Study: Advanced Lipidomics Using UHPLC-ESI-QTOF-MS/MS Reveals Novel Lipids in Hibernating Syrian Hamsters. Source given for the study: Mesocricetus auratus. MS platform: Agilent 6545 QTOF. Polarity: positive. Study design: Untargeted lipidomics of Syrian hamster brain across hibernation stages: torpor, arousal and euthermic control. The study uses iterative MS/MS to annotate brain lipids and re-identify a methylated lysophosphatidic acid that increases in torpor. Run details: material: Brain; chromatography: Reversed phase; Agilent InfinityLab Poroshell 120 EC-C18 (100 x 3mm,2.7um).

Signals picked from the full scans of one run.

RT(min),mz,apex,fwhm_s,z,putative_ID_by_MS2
7.79,782.5699,3.6e4,8,1,
7.79,840.6221,4.8e3,7,1,
7.81,721.5488,8.0e3,7,1,
7.87,705.5899,2.2e3,9,1,SM 34:0;O2; C39H81N2O6P [M+H]+
7.87,812.5422,1.9e3,22,-,
7.96,821.5801,4.4e3,10,1,
7.96,780.5522,3.8e3,11,1,
8.01,758.5703,4.9e4,9,1,PC 34:2; C42H80NO8P [M+H]+
8.01,740.5226,9.4e3,8,1,PE 36:4; C41H74NO8P [M+H]+
8.01,805.6175,4.6e3,8,1,
8.01,689.5112,3.1e3,10,-,C38H73O8P [M+H]+
8.03,747.5665,1.4e5,8,1,
8.03,706.5390,4.7e4,9,1,
8.03,577.5193,1.8e4,9,1,C37H69O4+
8.03,711.4933,8.3e3,9,1,
8.03,733.4749,3.8e3,9,1,
8.03,816.6223,3.5e3,8,1,
8.09,717.5901,2.5e3,11,1,
8.17,720.5539,1.1e4,11,1,PC 31:0; C39H78NO8P [M+H]+
8.17,881.5643,2.0e3,17,1,
8.22,773.5802,5.3e3,11,1,
8.29,756.5531,4.2e3,8,1,C42H79NO8P+
8.29,797.5797,3.4e3,8,1,
8.38,761.5803,1.3e4,8,1,
8.38,577.5191,7.0e3,10,1,C37H69O4+
8.38,725.5102,1.9e3,11,1,
8.45,746.5696,1.5e4,11,1,
8.57,748.5272,5.1e3,10,1,
8.59,784.5842,2.9e3,13,1,
8.66,605.5497,2.8e3,11,1,
8.80,802.6512,3.0e3,8,1,
8.82,766.5809,2.2e4,8,1,
8.82,744.5983,1.2e4,11,1,
8.82,726.5880,9.0e3,8,1,
8.93,668.6186,4.4e3,23,1,
8.98,538.5189,7.2e3,9,1,Cer 34:1;O2; C34H67NO3 [M+H]+
8.98,560.5010,6.2e3,10,1,
8.98,520.5086,4.6e3,10,1,
9.00,596.5728,3.2e4,10,1,
9.00,724.5270,2.5e3,10,1,
9.08,835.5916,4.9e3,8,1,
9.10,731.6091,8.1e5,8,1,C41H84N2O6P+
9.10,753.5900,9.2e4,8,1,C41H83N2O6P [M+Na]+
9.10,789.6598,6.6e3,8,1,
9.10,104.1071,3.1e3,12,-,
9.12,769.5619,3.4e3,8,1,
9.12,784.5851,2.0e3,9,-,
9.13,755.0710,3.9e3,8,1,
9.13,1487.1491,3.1e3,8,1,
9.15,1465.1692,6.7e3,7,1,
9.18,734.5733,2.4e6,11,1,
9.18,792.6254,7.1e5,11,1,
9.18,1468.1339,3.3e4,7,1,
9.18,772.5258,9.9e3,10,1,
9.18,1490.1140,7.1e3,8,1,
9.18,757.0542,6.0e3,9,1,
9.18,864.5513,2.7e3,13,1,
9.18,540.3035,2.4e3,12,-,
9.19,756.5535,1.6e5,11,1,
9.19,838.5555,8.9e3,11,1,
9.23,810.6005,3.4e3,11,1,
9.23,841.5289,2.4e3,13,1,
9.36,750.5865,3.2e4,8,1,C42H81NNaO8+
9.36,786.6573,2.2e4,7,1,
9.36,856.5825,2.1e3,8,1,
9.36,766.5605,1.9e3,9,-,
9.37,892.6546,7.4e3,7,1,
9.38,834.6022,3.0e4,8,1,PC 40:6; C48H84NO8P [M+H]+
9.38,728.6047,2.0e4,10,1,HexCer 36:1;O2; C42H81NO8 [M+H]+
9.38,1494.1477,3.3e3,10,1,
9.38,710.5933,3.2e3,9,1,
9.40,586.5176,7.8e3,10,1,
9.41,622.5900,6.4e4,9,1,
9.41,790.5601,1.1e4,29,-,
9.41,546.5254,1.1e4,9,1,
9.41,1510.1644,3.0e3,9,1,
9.42,564.5362,2.0e4,9,1,
9.44,812.5416,2.9e3,33,-,
9.48,760.5912,3.0e6,15,1,C42H82NO8P [M+H]+
9.48,818.6423,8.0e5,16,1,
9.48,1520.1691,8.6e4,9,1,
9.48,1542.1485,1.3e4,9,1,
9.48,798.5426,1.1e4,15,1,
9.48,864.5715,1.0e4,16,-,
9.48,1162.3590,2.5e3,9,2,
9.49,782.5706,2.2e5,14,1,
9.49,783.0711,1.2e4,13,1,
9.51,867.5461,2.7e3,19,-,
9.53,865.5744,4.7e3,16,1,
9.54,791.5631,4.6e3,36,-,
9.54,890.5656,2.8e3,18,1,
9.61,663.4549,6.1e4,11,1,
9.63,721.5089,1.9e5,11,1,
9.63,685.4352,2.5e3,9,1,
9.70,792.5549,5.4e4,10,1,PE 40:6; C45H78NO8P [M+H]+
9.70,836.5176,3.8e3,11,1,
9.71,814.5358,8.8e3,11,1,
9.71,850.6061,4.8e3,10,1,
9.71,808.5822,3.8e3,16,1,
9.73,844.6539,2.0e4,11,1,
9.73,768.5953,2.2e3,9,1,
9.75,786.6018,7.0e4,13,1,C44H85NO8P+
9.76,826.6761,4.5e3,11,1,
9.76,808.6649,3.5e3,12,1,
9.78,848.6577,2.7e3,10,1,
9.81,718.5382,2.2e4,11,1,PE 34:1; C39H76NO8P [M+H]+
9.81,740.5194,3.7e3,13,1,
9.81,762.5015,2.1e3,12,1,
9.84,868.6528,3.2e3,9,1,
9.87,810.6010,2.3e4,12,1,PC 38:4; C46H84NO8P [M+H]+
10.02,748.5849,4.2e3,15,1,PC 33:0; C41H82NO8P [M+H]+
10.02,515.4128,3.4e3,26,-,
10.04,733.6219,1.1e4,12,1,SM 36:0;O2; C41H85N2O6P [M+H]+
10.04,532.4394,5.8e3,23,1,
10.06,537.3947,3.4e3,23,1,
10.10,744.5540,1.2e4,13,1,
10.10,766.5353,2.3e3,16,1,
10.13,573.4661,1.6e4,24,1,
10.13,605.5505,1.9e3,13,1,
10.17,775.5969,1.5e4,9,1,
10.19,790.5445,5.7e3,13,1,
10.19,812.5210,2.7e3,12,1,
10.21,768.5548,3.9e4,10,1,
10.21,610.5876,3.4e3,10,1,
10.21,826.6065,2.6e3,8,1,
10.26,810.6818,9.7e3,12,1,HexCer 42:2;O2; C48H91NO8 [M+H]+
10.26,832.6625,4.0e3,12,1,
10.26,934.6022,2.3e3,12,1,
10.26,792.6711,2.2e3,12,1,
10.28,788.6717,5.4e3,8,1,
10.28,752.6010,5.0e3,11,1,
10.28,890.6384,2.2e3,12,1,
10.32,730.6191,3.1e3,13,1,
10.32,745.6217,2.2e3,14,1,
10.42,128.9536,1.9e3,87,-,
10.44,748.5859,6.9e3,17,1,PC 33:0; C41H82NO8P [M+H]+
10.46,718.5743,3.7e3,14,1,PC O-32:1; C40H80NO7P [M+H]+
10.60,753.5478,1.9e3,13,1,
10.67,224.1281,1.2e4,106,-,
10.79,744.5886,2.0e3,15,1,
10.81,774.6015,1.6e4,17,1,
10.86,720.5896,6.7e3,14,1,PC O-32:0; C40H82NO7P [M+H]+
10.88,118.0864,9.5e4,112,-,
10.95,779.5640,2.2e3,18,1,
10.97,776.5585,8.5e3,12,1,C45H78NO7P [M+H]+
10.97,798.5400,1.9e3,12,1,
11.13,746.6068,5.7e4,13,1,
11.15,702.5431,1.7e4,10,1,C39H76NO7P [M+H]+
11.15,812.6965,4.8e3,8,1,C48H93NO8 [M+H]+
11.15,724.5244,3.9e3,10,1,
11.15,834.6784,2.2e3,8,1,
11.15,768.5869,2.2e3,14,1,
11.19,804.6581,2.8e3,14,1,
11.23,794.6127,5.8e4,8,1,C44H85NNaO9+
11.23,772.6292,2.4e4,8,1,C44H86NO9+
11.23,754.6193,1.6e4,8,1,
11.25,830.6828,1.4e4,7,1,
11.29,820.6284,5.3e4,6,1,
11.29,798.6456,1.7e4,7,1,C46H87NO9 [M+H]+
11.29,856.6987,1.3e4,6,1,
11.29,780.6347,1.2e4,7,1,
11.29,696.6497,4.5e3,13,1,
11.29,786.6118,3.5e3,6,1,
11.31,728.5590,2.2e4,7,1,
11.33,752.5582,1.5e4,6,1,C43H79NO7P+
11.33,750.5406,4.2e3,8,1,
11.33,774.5404,3.1e3,7,1,
11.33,526.4311,2.1e3,419,-,
11.33,772.5225,2.0e3,9,1,
11.36,624.6059,7.9e5,6,1,
11.36,566.5519,1.6e5,6,1,Cer 36:1;O2; C36H71NO3 [M+H]+
11.36,588.5338,9.9e4,6,1,
11.36,548.5410,8.7e4,6,1,C36H70NO2+
11.36,1154.0762,1.4e4,6,1,
11.36,604.5061,5.1e3,7,1,
11.41,759.6388,9.2e4,6,1,
11.41,781.6222,1.2e4,6,1,
11.43,634.5401,2.1e3,6,1,
11.45,762.6030,6.4e5,7,1,C42H84NO8P [M+H]+
11.45,820.6550,2.1e5,6,1,
11.45,784.5832,4.7e4,6,1,C42H84NNaO8P+
11.45,785.6523,9.3e3,6,1,
11.45,866.5855,3.7e3,7,1,
11.45,800.5565,2.5e3,6,1,
11.45,667.6450,2.4e3,8,-,
11.46,838.6315,4.7e3,6,1,
11.46,856.6973,3.3e3,6,1,
11.49,824.6610,7.2e3,6,1,C48H89NO9 [M+H]+
11.49,806.6483,5.0e3,7,-,
11.49,882.7134,3.7e3,5,1,
11.51,778.6171,3.5e4,6,1,
11.51,814.6876,2.1e4,6,1,
11.51,756.6346,1.8e4,6,1,
11.51,738.6237,2.9e3,6,1,
11.51,794.5906,2.8e3,5,1,
11.54,788.6193,1.8e6,7,1,C44H86NO8P [M+H]+
11.54,846.6719,5.8e5,7,1,
11.54,650.6195,2.0e4,6,1,
11.54,804.6294,1.4e4,9,1,
11.54,796.5858,9.5e3,5,1,PE 40:4; C45H82NO8P [M+H]+
